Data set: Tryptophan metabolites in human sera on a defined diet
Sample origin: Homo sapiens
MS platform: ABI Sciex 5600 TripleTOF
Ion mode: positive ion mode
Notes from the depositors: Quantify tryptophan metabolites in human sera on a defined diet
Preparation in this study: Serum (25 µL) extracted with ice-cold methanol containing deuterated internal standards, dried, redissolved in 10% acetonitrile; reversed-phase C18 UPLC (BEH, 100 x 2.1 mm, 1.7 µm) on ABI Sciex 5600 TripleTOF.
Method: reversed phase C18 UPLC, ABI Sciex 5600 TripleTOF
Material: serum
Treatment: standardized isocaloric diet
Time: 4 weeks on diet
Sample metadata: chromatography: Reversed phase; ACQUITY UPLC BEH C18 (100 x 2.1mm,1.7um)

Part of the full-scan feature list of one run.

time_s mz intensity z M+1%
840 415.203 4.6e2 - -
840 335.260 4.1e2 1 33
840 485.415 3.8e2 - -
840 476.903 3.6e2 - -
840 456.670 3.0e2 - -
840 379.255 2.7e2 - -
840 299.257 2.4e2 - -
840 492.380 2.3e2 - -
840 336.171 1.9e2 - -
840 361.281 1.6e2 - -
840 449.341 1.5e2 - -
840 467.387 1.2e2 - -
840 314.316 1.0e2 - -
842 465.446 5.0e2 - -
842 261.177 5.0e2 - -
842 368.229 4.5e2 - -
842 327.293 4.1e2 - -
842 223.194 3.5e2 - -
842 411.388 3.0e2 - -
842 325.256 2.9e2 - -
842 491.426 2.8e2 - -
842 313.321 2.6e2 - -
842 251.227 2.5e2 - -
842 407.328 2.4e2 - -
842 425.453 2.0e2 - -
842 426.298 1.9e2 - -
842 408.328 1.8e2 - -
842 299.307 1.8e2 - -
842 365.304 1.6e2 - -
842 437.255 1.5e2 - -
842 287.307 1.3e2 - -
842 375.296 1.3e2 - -
842 199.116 1.1e2 - -
842 220.205 1.1e2 - -
842 247.270 9.9e1 - -
844 257.204 6.5e2 - -
844 469.367 6.4e2 - -
844 446.372 5.3e2 - -
844 454.887 3.0e2 - -
844 249.212 2.9e2 - -
844 253.246 2.9e2 - -
844 407.437 2.4e2 - -
844 341.248 1.4e2 - -
846 435.350 7.8e2 2 43
846 443.863 6.2e2 2 65
846 292.689 4.9e2 - -
846 489.046 2.5e2 - -
846 443.327 1.6e2 - -
849 459.305 3.1e2 - -
853 334.289 7.9e2 - -
853 356.275 7.2e2 - -
853 465.416 5.4e2 - -
853 163.092 3.8e2 - -
853 483.379 2.8e2 - -
853 413.835 1.9e2 - -
853 447.436 1.3e2 - -
856 410.307 7.9e2 - -
856 432.322 5.3e2 - -
856 269.240 4.6e2 - -
856 402.336 4.1e2 - -
856 195.122 4.0e2 - -
856 490.393 3.6e2 - -
856 350.274 3.6e2 - -
856 422.348 2.8e2 - -
856 476.020 2.7e2 - -
856 399.830 2.7e2 - -
856 385.357 2.5e2 - -
856 396.382 2.0e2 - -
856 493.451 1.7e2 - -
856 221.177 1.2e2 - -
858 461.346 6.6e2 3 49
858 467.425 6.1e2 - -
858 322.300 5.1e2 - -
858 214.203 5.0e2 - -
858 471.403 4.3e2 - -
858 451.432 4.2e2 - -
858 339.273 3.5e2 - -
858 415.322 3.3e2 - -
858 440.412 2.9e2 - -
858 446.999 2.7e2 - -
858 459.691 2.3e2 - -
858 317.246 2.3e2 - -
858 233.252 2.1e2 - -
858 403.404 1.8e2 - -
858 283.296 1.8e2 - -
858 395.375 1.7e2 - -
858 474.702 1.6e2 - -
858 253.207 1.0e2 - -
858 435.435 9.5e1 - -
860 487.400 7.0e2 - -
860 344.267 5.7e2 - -
860 485.378 5.0e2 - -
860 409.419 3.8e2 - -
860 351.290 3.4e2 - -
860 380.293 3.0e2 - -
860 431.404 2.6e2 - -
860 431.989 2.1e2 - -
860 227.225 1.7e2 - -
860 283.258 1.1e2 - -
863 483.912 3.1e2 - -
863 492.425 2.8e2 - -
863 381.321 2.0e2 - -
863 476.396 1.4e2 - -
865 462.352 4.3e2 - -
865 291.263 3.0e2 - -
865 269.278 1.4e2 - -
867 371.235 7.6e2 1 31
867 245.253 5.4e2 - -
867 399.360 4.7e2 - -
867 273.252 3.5e2 - -
867 343.372 3.3e2 - -
867 455.334 2.3e2 - -
867 384.342 1.5e2 - -
869 472.887 7.5e2 2 90
869 415.204 5.6e2 - -
869 464.875 3.7e2 - -
869 205.180 2.5e2 - -
869 446.669 1.4e2 - -
872 446.352 7.4e2 - -
872 469.384 7.3e2 - -
872 308.331 6.1e2 - -
872 348.327 5.7e2 1 23
872 451.371 4.2e2 - -
872 481.027 2.8e2 - -
872 477.453 2.8e2 - -
872 429.382 2.7e2 - -
872 461.895 2.5e2 - -
872 493.718 2.1e2 3 87
872 491.434 2.0e2 - -
872 471.397 2.0e2 - -
872 443.387 1.7e2 - -
872 492.399 1.7e2 - -
872 339.263 1.4e2 - -
872 292.263 1.0e2 - -
872 375.332 1.0e2 - -
874 442.357 5.7e2 - -
874 495.366 4.9e2 3 58
874 443.238 4.9e2 - -
874 338.270 4.3e2 - -
874 450.872 4.1e2 - -
874 367.290 3.0e2 - -
874 308.252 2.6e2 - -
874 479.041 2.1e2 - -
874 189.183 1.8e2 - -
876 319.262 7.7e2 - -
876 441.353 7.5e2 - -
876 297.277 6.8e2 - -
876 423.317 6.6e2 - -
876 255.261 5.6e2 - -
876 467.353 5.3e2 - -
876 471.438 5.0e2 - -
876 491.360 4.7e2 - -
876 371.145 4.2e2 - -
876 354.236 3.7e2 - -
876 307.261 3.6e2 - -
876 455.368 3.3e2 - -
876 239.264 3.1e2 - -
876 309.241 3.1e2 - -
876 341.283 3.0e2 - -
876 466.016 2.6e2 - -
876 219.235 2.2e2 - -
876 405.422 2.1e2 - -
876 421.378 1.9e2 - -
876 490.421 1.8e2 - -
876 295.185 1.6e2 - -
876 359.342 1.6e2 - -
876 365.182 1.5e2 - -
876 396.268 1.5e2 - -
876 349.277 1.2e2 - -
879 278.242 6.3e2 - -
879 342.320 3.9e2 2 38
879 356.230 2.7e2 - -
879 420.340 2.5e2 - -
879 327.293 7.8e1 - -
881 475.438 2.2e2 - -
881 355.152 1.6e2 - -
883 95.093 7.1e2 - -
883 114.101 4.2e2 - -
883 55.045 3.5e2 - -
883 128.119 2.2e2 - -
883 428.854 2.0e2 - -
883 136.075 1.3e2 - -
883 177.181 8.7e1 - -
883 74.065 6.7e1 - -
886 250.240 5.1e2 - -
886 408.331 3.0e2 - -
886 239.227 2.7e2 - -
886 136.128 2.5e2 - -
886 313.324 1.3e2 - -
888 165.144 6.0e2 - -
888 409.319 4.3e2 - -
888 170.171 3.7e2 - -
888 147.130 3.6e2 - -
888 255.225 3.1e2 - -
888 385.353 2.8e2 - -
888 55.011 2.4e2 - -
888 225.210 1.8e2 - -
888 283.205 1.6e2 - -
888 335.260 1.5e2 - -
888 299.296 1.5e2 - -
888 339.384 1.3e2 - -
888 187.168 1.2e2 - -
888 215.150 1.1e2 - -
890 243.240 4.3e2 - -
892 211.191 8.1e2 - -
892 181.176 3.7e2 - -
892 497.411 3.5e2 - -
892 151.126 3.5e2 - -
892 175.166 3.5e2 - -
892 409.809 3.3e2 - -
892 163.164 3.0e2 - -
892 397.803 3.0e2 - -
892 150.143 2.9e2 - -
892 498.396 2.7e2 - -
892 387.299 2.7e2 - -
892 305.284 2.1e2 - -
892 61.044 1.9e2 - -
892 100.965 1.2e2 - -
892 123.092 1.2e2 - -
892 143.973 1.2e2 - -
892 343.173 9.6e1 - -
895 478.388 7.1e2 1 48
895 95.093 6.6e2 - -
895 298.168 5.7e2 1 30
895 251.228 5.6e2 - -
895 133.113 4.1e2 - -
895 311.217 3.9e2 - -
895 137.145 3.8e2 - -
895 277.248 3.6e2 - -
895 85.071 2.4e2 - -
895 97.072 2.4e2 - -
895 105.079 1.6e2 - -
895 279.126 1.3e2 - -
897 493.397 4.2e2 - -
897 471.383 3.2e2 2 40
897 327.290 3.1e2 - -
897 273.200 1.3e2 - -
897 199.116 8.9e1 - -
897 311.185 8.7e1 - -
897 159.153 8.0e1 - -
899 407.290 7.8e2 - -
899 375.295 7.1e2 - -
899 192.156 5.8e2 - -
899 93.077 5.7e2 - -
899 123.127 4.6e2 - -
899 81.076 4.5e2 - -
899 485.368 4.1e2 - -
899 147.130 4.1e2 - -
899 395.149 3.9e2 - -
899 91.061 3.7e2 - -
899 385.308 3.3e2 - -
899 255.261 2.7e2 - -
899 285.294 2.3e2 - -
899 385.253 2.0e2 - -
899 81.024 1.7e2 - -
899 83.092 1.2e2 - -
902 420.284 3.0e2 - -
902 486.457 2.8e2 - -
902 443.393 2.2e2 - -
902 385.215 1.3e2 - -
902 435.357 1.3e2 - -
902 433.383 9.8e1 - -
904 459.307 4.7e2 - -
904 452.367 4.2e2 - -
904 423.396 3.9e2 - -
904 431.403 3.2e2 - -
904 463.396 2.9e2 - -
904 481.292 2.7e2 - -
904 365.313 2.6e2 - -
904 371.363 2.6e2 - -
904 473.413 2.4e2 - -
904 385.388 2.3e2 - -
904 359.356 2.1e2 - -
904 451.433 2.1e2 - -
904 405.384 2.1e2 - -
904 323.295 2.1e2 - -
904 417.289 1.7e2 - -
904 431.802 1.6e2 - -
904 477.420 1.6e2 - -
904 430.429 1.6e2 - -
906 139.125 5.4e2 - -
906 121.112 5.3e2 - -
906 341.345 4.7e2 - -
906 383.331 4.1e2 - -
906 487.402 3.3e2 - -
906 195.122 3.0e2 - -
906 445.385 2.0e2 - -
906 395.374 2.0e2 - -
906 493.447 1.9e2 - -
906 441.297 1.8e2 - -
906 351.343 1.6e2 - -
906 269.277 1.1e2 - -
906 362.317 8.5e1 - -
909 491.361 3.4e2 - -
909 433.347 2.7e2 - -
909 447.436 1.7e2 - -
909 430.303 1.6e2 - -
909 280.195 1.6e2 - -
909 221.177 1.4e2 - -
909 438.373 1.3e2 - -
909 398.302 1.2e2 - -
911 460.360 6.6e2 2 30
911 283.258 4.2e2 - -
911 473.358 4.2e2 - -
911 449.367 2.7e2 - -
911 361.317 1.9e2 - -
911 435.400 1.7e2 - -
911 463.434 1.7e2 - -
911 414.826 1.6e2 - -
911 411.369 1.6e2 - -
911 427.297 1.6e2 - -
911 490.420 1.3e2 - -
911 457.881 1.3e2 - -
911 351.263 1.3e2 - -
911 227.224 1.2e2 - -
911 465.503 9.9e1 - -
913 257.204 3.0e2 - -
913 461.382 2.8e2 - -
913 463.358 2.6e2 - -
913 367.341 2.4e2 - -
913 266.284 1.7e2 - -
913 432.304 1.5e2 - -
913 439.395 1.4e2 - -
913 458.388 1.4e2 - -
913 377.309 1.2e2 - -
913 175.166 7.2e1 - -
915 254.276 7.6e2 - -
915 111.090 4.8e2 - -
915 91.061 4.5e2 - -
915 143.120 2.7e2 - -
915 324.327 1.5e2 - -
915 123.091 9.8e1 - -
915 418.388 9.5e1 - -
920 209.212 7.4e2 - -
920 227.226 5.9e2 - -
920 309.367 5.4e2 - -
920 229.168 4.5e2 - -
920 275.305 3.4e2 - -
920 469.384 3.1e2 1 38
920 438.341 2.4e2 - -
920 411.313 2.1e2 - -
920 282.283 1.7e2 - -
920 249.211 1.7e2 - -
920 344.329 1.4e2 - -
920 337.315 1.3e2 - -
920 164.159 1.1e2 - -
920 358.349 9.7e1 - -
922 117.079 5.5e2 - -
922 491.435 5.1e2 - -
922 199.114 4.0e2 - -
922 315.292 2.9e2 - -
922 280.193 2.3e2 - -
922 266.203 2.1e2 - -
922 215.150 1.8e2 - -
922 307.298 1.8e2 - -
922 415.409 1.7e2 - -
922 404.408 1.1e2 - -
925 223.194 8.0e2 - -
925 158.133 7.0e2 - -
925 141.104 5.3e2 - -
925 95.093 5.2e2 - -
925 424.322 2.0e2 - -
925 111.126 1.8e2 - -
925 368.340 1.8e2 - -
925 279.126 1.4e2 - -
925 493.341 1.4e2 - -
925 384.340 1.3e2 - -
925 273.197 9.1e1 - -
927 457.407 2.3e2 - -
927 405.421 2.2e2 - -
927 391.402 2.2e2 - -
929 104.116 3.6e2 - -
932 403.404 6.8e2 - -
932 277.247 5.9e2 - -
932 205.180 4.3e2 - -
932 289.228 3.0e2 - -
932 220.205 2.8e2 - -
932 371.273 2.7e2 - -
932 379.329 2.6e2 - -
932 123.127 2.0e2 - -
932 213.135 1.3e2 - -
932 94.073 1.2e2 - -
934 124.098 7.6e2 - -
934 341.307 4.9e2 - -
934 52.021 4.2e2 - -
934 415.319 4.0e2 - -
934 209.212 3.4e2 - -
934 395.321 1.7e2 - -
934 90.514 1.5e2 - -
934 270.310 1.1e2 - -
934 419.318 1.1e2 - -
934 115.103 9.8e1 - -
936 435.326 4.1e2 - -
936 394.345 3.5e2 - -
936 236.193 3.1e2 - -
936 477.375 3.0e2 - -
936 445.382 2.2e2 - -
936 429.294 1.9e2 - -
936 323.182 1.6e2 - -
936 403.140 1.6e2 - -
